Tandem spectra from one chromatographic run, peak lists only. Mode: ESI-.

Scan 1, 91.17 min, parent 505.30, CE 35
mz: 175.09,205.00,223.19,230.90,233.33,249.11,250.15,255.35,256.34,267.16,268.17,279.38,280.37,281.28,437.97,446.38,468.26,470.30,471.23,476.61,487.44,488.43
Abundance: 4,3,2,7,3,60,8,100,45,28,2,7,7,7,13,3,12,28,6,4,32,11

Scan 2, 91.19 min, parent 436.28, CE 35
mz: 140.02,152.93,196.00,196.96,239.20,240.18,375.30,376.30,393.41
Abundance: 11,5,100,9,19,7,64,24,2

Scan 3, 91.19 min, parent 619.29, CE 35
mz: 223.08,241.01,241.99,259.25,303.26,304.40,315.07,316.19,333.17,602.20
Abundance: 26,36,3,6,54,10,100,11,19,2

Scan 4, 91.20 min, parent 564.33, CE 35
mz: 504.39,505.38
Abundance: 100,4

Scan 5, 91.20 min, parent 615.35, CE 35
mz: 554.38,555.46
Abundance: 100,89

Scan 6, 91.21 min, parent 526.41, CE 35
mz: 219.86,229.76,268.06,279.44,325.42,337.42,362.42,366.27,370.55,394.05,397.38,421.21,435.01,436.70,437.47,439.47,441.21,447.28,465.40,466.40,467.36,472.02,482.44,483.43,486.11,488.19,490.19,508.17,509.09,509.92
Abundance: 2,3,7,10,2,36,7,7,2,4,15,4,4,6,3,8,3,6,6,100,8,7,7,5,7,24,15,22,32,7

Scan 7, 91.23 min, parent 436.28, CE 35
mz: 140.03,152.98,196.01,197.06,239.23,240.32,375.28,376.42,393.29
Abundance: 9,2,100,5,20,4,68,15,4

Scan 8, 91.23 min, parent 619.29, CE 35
mz: 223.09,241.04,259.23,303.27,304.38,315.18,316.12,333.12
Abundance: 26,36,8,55,10,100,6,14

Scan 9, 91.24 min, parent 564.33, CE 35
mz: 504.33
Abundance: 100

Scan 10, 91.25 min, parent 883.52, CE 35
mz: 255.01,259.41,274.39,314.87,329.30,330.14,391.37,465.24,483.48,514.96,553.68,563.09,571.46,572.62,627.29,685.49,703.51,721.59,753.38,785.57,832.59,833.62
Abundance: 3,3,8,13,100,4,3,25,3,4,25,3,29,3,36,2,15,18,3,6,15,16

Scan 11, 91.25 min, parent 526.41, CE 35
mz: 273.18,285.12,285.97,295.20,301.76,324.52,329.71,337.39,363.05,370.53,387.45,395.23,424.91,439.54,442.04,447.13,452.49,455.23,463.62,465.58,466.58,470.34,480.12,481.33,483.19,488.15,490.10,498.46,505.90,508.33,509.63
Abundance: 3,2,6,7,2,3,13,34,3,6,10,2,4,7,3,5,5,2,3,4,100,4,2,5,9,18,26,9,3,25,21

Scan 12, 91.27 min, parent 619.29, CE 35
mz: 223.07,224.21,241.03,258.70,259.31,303.35,304.30,315.07,316.10,333.07,439.37
Abundance: 29,2,37,4,6,58,11,100,10,12,3

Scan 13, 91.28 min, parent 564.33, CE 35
mz: 504.37,505.45,547.14
Abundance: 100,57,4

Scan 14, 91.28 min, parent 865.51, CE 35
mz: 255.17,293.42,297.12,297.93,309.54,311.31,321.98,391.29,436.72,445.45,447.41,553.42,554.49,573.09,587.46,609.26,613.74,627.22,628.54,659.48,669.61,685.66,703.63,725.31,742.52,743.35,804.69,807.56,814.49,815.37,816.88,819.44,822.22,829.57,833.62,847.53
Abundance: 14,16,18,15,4,34,6,67,4,25,17,100,13,8,5,65,7,23,6,6,22,6,32,7,4,12,19,4,40,12,6,4,12,13,9,6

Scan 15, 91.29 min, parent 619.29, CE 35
mz: 186.98,205.04,223.02,224.15,241.05,241.95,243.12,259.36,260.36,303.25,304.36,305.36,309.38,315.13,316.15,317.19,322.98,327.39,328.77,333.31,334.25,343.28,397.48,439.05,441.48,457.46,533.37,539.19,547.41,563.60,574.92,577.72,585.43,602.45,603.56,605.01
Abundance: 5,2,34,10,57,33,5,9,12,17,75,18,9,100,60,10,7,5,4,8,7,4,3,3,40,2,2,2,13,6,8,4,5,5,13,4

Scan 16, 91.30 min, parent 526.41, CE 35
mz: 177.90,182.10,187.88,203.85,230.07,239.25,251.37,311.11,329.32,337.41,377.57,384.24,408.72,423.36,427.48,440.44,463.38,464.85,466.47,468.38,469.57,472.42,476.40,480.21,482.28,488.19,490.37,508.64,509.30,511.37
Abundance: 4,6,3,8,15,2,4,5,5,43,5,10,5,5,5,3,8,7,100,10,9,13,4,9,2,12,11,14,16,10

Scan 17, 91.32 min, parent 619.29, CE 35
mz: 223.05,224.03,241.00,242.00,243.09,257.14,259.16,260.35,261.00,303.32,304.33,305.15,315.15,316.05,317.13,329.34,331.68,333.12,334.05,363.57,405.44,440.34,441.43,503.58,507.51,509.96,539.38,545.39,547.64,563.46,575.03,577.57,583.72,584.85,602.59,603.53
Abundance: 23,12,67,9,5,2,5,5,3,21,86,6,100,41,14,4,3,19,3,3,2,4,33,3,6,3,6,4,4,7,4,3,2,3,6,8

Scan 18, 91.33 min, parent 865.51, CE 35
mz: 255.46,256.37,271.14,295.22,297.11,311.29,325.22,373.18,391.23,392.16,409.24,447.17,465.48,481.46,513.58,553.27,555.48,571.36,608.31,609.42,610.49,627.41,685.10,703.61,753.47,759.19,777.51,785.58,793.18,805.93,814.56,815.36,821.68,828.42,829.30,847.35
Abundance: 26,5,8,5,14,64,10,3,65,4,4,21,5,6,13,100,11,59,9,92,9,36,5,19,10,8,5,5,13,3,22,5,9,12,21,38

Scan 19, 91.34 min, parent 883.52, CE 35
mz: 255.39,279.31,293.32,297.09,311.13,325.33,329.27,391.26,447.21,465.20,497.79,507.40,553.56,571.49,591.51,601.61,625.52,627.30,644.99,687.97,703.39,720.47,721.61,760.28,785.51,803.56,815.74,823.67,825.46,831.39,832.74,833.73,836.07,865.42
Abundance: 19,15,4,5,2,4,100,3,3,37,4,7,19,10,3,2,2,99,21,8,34,4,33,8,10,4,6,4,9,5,25,49,4,5

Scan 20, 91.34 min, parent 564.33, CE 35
mz: 504.31,505.41,529.19,547.36
Abundance: 100,73,2,2

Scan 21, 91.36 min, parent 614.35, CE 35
mz: 554.36
Abundance: 100

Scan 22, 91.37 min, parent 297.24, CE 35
mz: 156.95,169.08,171.10,183.09,185.16,251.24,253.24,261.24,279.26
Abundance: 5,34,12,3,2,3,19,3,100

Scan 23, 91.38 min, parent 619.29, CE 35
mz: 223.02,224.02,225.45,241.02,242.10,242.96,259.09,260.16,303.36,304.35,305.43,311.31,315.07,316.20,317.14,327.21,333.23,335.23,343.18,353.31,396.79,441.50,509.44,528.23,529.52,559.53,591.60,603.34,604.57
Abundance: 44,5,2,75,14,3,7,14,27,39,12,4,100,40,33,3,17,3,5,2,6,20,3,3,3,3,3,16,2

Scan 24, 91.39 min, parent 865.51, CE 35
mz: 240.91,255.20,256.41,257.15,293.27,296.79,311.07,315.32,391.30,407.18,433.31,447.52,514.62,553.44,554.58,555.36,567.37,571.62,585.32,609.31,703.59,704.86,713.46,751.59,777.44,778.11,797.72,802.29,804.44,814.51,815.88,819.59,827.65,829.32,847.58,848.20
Abundance: 14,25,4,12,9,34,33,4,54,5,6,19,3,100,3,5,5,33,4,28,6,5,3,5,6,4,4,3,7,17,18,22,3,18,15,10

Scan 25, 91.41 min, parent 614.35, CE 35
mz: 554.36
Abundance: 100

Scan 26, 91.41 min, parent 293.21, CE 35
mz: 123.02,125.06,141.05,149.05,163.14,167.18,185.13,197.20,209.05,211.15,223.05,249.29,275.25
Abundance: 3,8,2,8,2,3,100,47,8,4,3,14,21

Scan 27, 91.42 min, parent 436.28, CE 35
mz: 139.98,196.01,197.08,240.26,375.28,376.39,377.33,378.38,395.42
Abundance: 6,17,7,5,3,18,100,2,3

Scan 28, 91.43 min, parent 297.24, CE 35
mz: 156.99,169.10,171.07,183.07,225.29,253.27,261.25,279.34
Abundance: 5,31,23,5,3,27,3,100

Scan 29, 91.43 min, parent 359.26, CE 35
mz: 341.30,343.20
Abundance: 100,4

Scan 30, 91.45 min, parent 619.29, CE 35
mz: 223.01,240.99,259.32,303.36,315.15,333.20,439.24,601.48
Abundance: 26,34,9,55,100,12,4,3

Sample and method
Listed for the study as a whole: food metagenome, blank sample
Mass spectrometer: LTQ-FT (Thermo Fisher Scientific)
Run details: organism: food metagenome; food: Pork hum
Study: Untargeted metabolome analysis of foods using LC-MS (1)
